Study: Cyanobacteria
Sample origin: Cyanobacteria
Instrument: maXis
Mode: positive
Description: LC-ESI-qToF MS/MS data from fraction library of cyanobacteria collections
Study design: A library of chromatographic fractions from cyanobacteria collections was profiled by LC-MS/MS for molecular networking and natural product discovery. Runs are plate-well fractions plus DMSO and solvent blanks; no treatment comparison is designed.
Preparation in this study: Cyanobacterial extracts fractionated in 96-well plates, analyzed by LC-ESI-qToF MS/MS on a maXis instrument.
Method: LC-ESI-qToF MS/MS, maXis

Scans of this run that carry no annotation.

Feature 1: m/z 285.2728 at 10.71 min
m/z|intensità
275.259|33
259.258|10
258.252|35
257.247|100
247.173|7
240.247|8
239.235|5
201.196|6
149.132|8
121.065|5

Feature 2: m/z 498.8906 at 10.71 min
m/z|intensità
497.238|20
455.314|44
362.929|23
320.867|23
319.218|10
235.131|32
226.952|100
203.104|18
158.964|23
90.987|10

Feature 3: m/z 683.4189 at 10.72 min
m/z|intensità
528.574|61
495.258|62
403.192|61
393.232|58
379.239|74
377.292|61
252.878|60
226.948|100
199.150|62
175.954|68

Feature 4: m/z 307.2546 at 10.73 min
m/z|intensità
305.160|100

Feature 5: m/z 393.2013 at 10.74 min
m/z|intensità
391.264|38
390.262|100
379.316|42
377.385|39
333.202|37
319.228|46
256.961|36
235.128|43
226.966|61
149.021|41

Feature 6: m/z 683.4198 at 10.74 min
m/z|intensità
681.435|59
582.860|42
476.937|46
340.978|47
336.940|42
303.151|45
300.972|53
270.158|43
255.191|42
226.951|100

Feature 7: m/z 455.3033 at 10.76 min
m/z|intensità
453.334|85
452.362|55
414.272|100
413.272|59
349.177|55
336.224|98
316.164|58
175.017|92
158.965|57
123.118|64

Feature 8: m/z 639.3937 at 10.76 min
m/z|intensità
637.471|76
606.391|57
569.320|84
362.932|85
311.298|100
226.952|99
225.091|55
185.136|64
163.106|60
107.100|56

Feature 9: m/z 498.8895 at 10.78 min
m/z|intensità
497.237|11
496.568|12
496.353|9
457.326|12
456.317|23
455.314|29
388.847|11
362.926|24
294.931|11
226.951|100

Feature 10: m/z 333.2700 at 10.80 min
m/z|intensità
331.264|63
331.213|89
331.131|41
331.095|73
265.960|100
249.192|31
246.291|30
226.963|36
197.975|31
129.987|79

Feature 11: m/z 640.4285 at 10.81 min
m/z|intensità
614.832|46
512.347|54
502.984|41
430.904|43
401.933|50
333.277|60
241.125|42
226.950|100
105.070|49
90.974|51

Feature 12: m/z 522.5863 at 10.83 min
m/z|intensità
520.333|43
519.838|20
464.509|21
456.321|35
455.312|100
444.380|19
320.862|47
270.312|57
184.891|19
158.965|20

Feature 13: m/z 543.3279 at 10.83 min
m/z|intensità
541.431|100
541.376|71
541.253|80
511.334|65
507.794|81
507.296|68
475.378|65
473.283|69
472.252|76
135.003|65

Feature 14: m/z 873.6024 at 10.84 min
m/z|intensità
634.860|13
566.893|24
498.894|18
456.316|37
455.312|55
442.301|27
441.295|100
438.504|49
430.910|21
226.951|50

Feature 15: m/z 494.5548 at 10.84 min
m/z|intensità
494.562|59
491.403|9
491.310|10
456.314|39
455.894|10
455.363|9
455.312|100
294.942|11
235.128|27
226.950|44

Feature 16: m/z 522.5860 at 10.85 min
m/z|intensità
519.840|15
503.299|17
492.542|15
456.315|31
455.313|100
388.848|24
320.865|21
270.312|17
252.877|17
184.888|15

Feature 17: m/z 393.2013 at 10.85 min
m/z|intensità
391.248|91
390.321|87
390.177|91
359.199|86
326.131|91
325.089|96
322.861|86
243.939|82
187.006|84
149.019|100

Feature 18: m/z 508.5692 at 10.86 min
m/z|intensità
475.811|22
465.325|16
442.302|47
441.296|100
430.260|17
356.402|16
327.196|17
252.865|19
207.014|18
157.081|18

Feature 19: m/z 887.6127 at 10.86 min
m/z|intensità
610.272|15
609.264|18
601.440|11
550.250|11
457.316|14
456.315|32
455.310|100
430.911|9
226.949|18
201.132|9

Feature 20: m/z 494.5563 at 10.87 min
m/z|intensità
491.301|8
456.318|32
455.312|100
437.242|8
357.199|8
265.192|9
263.159|10
243.125|7
226.950|27
121.060|8

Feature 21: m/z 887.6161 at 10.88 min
m/z|intensità
885.568|10
828.547|6
610.266|7
609.269|11
550.258|9
458.290|6
456.313|27
455.309|100
441.005|7
388.855|7

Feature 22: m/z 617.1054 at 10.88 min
m/z|intensità
615.456|100
615.351|80
614.336|64
613.438|46
613.341|58
548.374|45
481.256|54
359.070|59
231.141|47
226.955|63

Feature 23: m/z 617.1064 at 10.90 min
m/z|intensità
615.575|47
614.338|49
613.345|45
371.095|49
357.067|100
301.057|39
299.065|40
283.049|77
231.132|54
207.033|58

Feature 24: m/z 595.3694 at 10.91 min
m/z|intensità
357.066|40
355.071|56
300.060|32
299.060|100
297.084|33
281.050|51
226.950|34
225.044|40
207.035|33
184.890|67

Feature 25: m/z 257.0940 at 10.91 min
m/z|intensità
255.217|89
239.152|100
229.217|76
217.882|70
210.268|72
195.146|81
190.091|78
165.024|83

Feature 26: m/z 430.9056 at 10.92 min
m/z|intensità
429.323|20
429.281|14
428.285|8
415.248|9
362.927|6
228.958|5
227.955|7
226.952|100
158.964|25
149.025|26

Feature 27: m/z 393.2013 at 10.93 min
m/z|intensità
391.185|47
390.231|40
364.207|38
347.087|46
254.870|38
227.915|38
226.952|100
193.094|37
159.121|38
158.964|64

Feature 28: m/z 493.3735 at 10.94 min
m/z|intensità
491.530|15
491.398|10
491.363|22
456.316|37
455.314|100
386.251|9
236.128|11
235.131|16
189.094|9
149.091|13

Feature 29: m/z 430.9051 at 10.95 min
m/z|intensità
429.322|25
429.243|10
428.304|8
374.283|8
226.951|100
184.885|9
173.126|7
158.966|22
149.024|33
105.070|8

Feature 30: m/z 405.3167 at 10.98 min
m/z|intensità
335.242|26
334.239|100
333.235|15
319.222|10
263.153|51
203.065|10
199.181|9
165.083|9
158.978|9
130.989|9
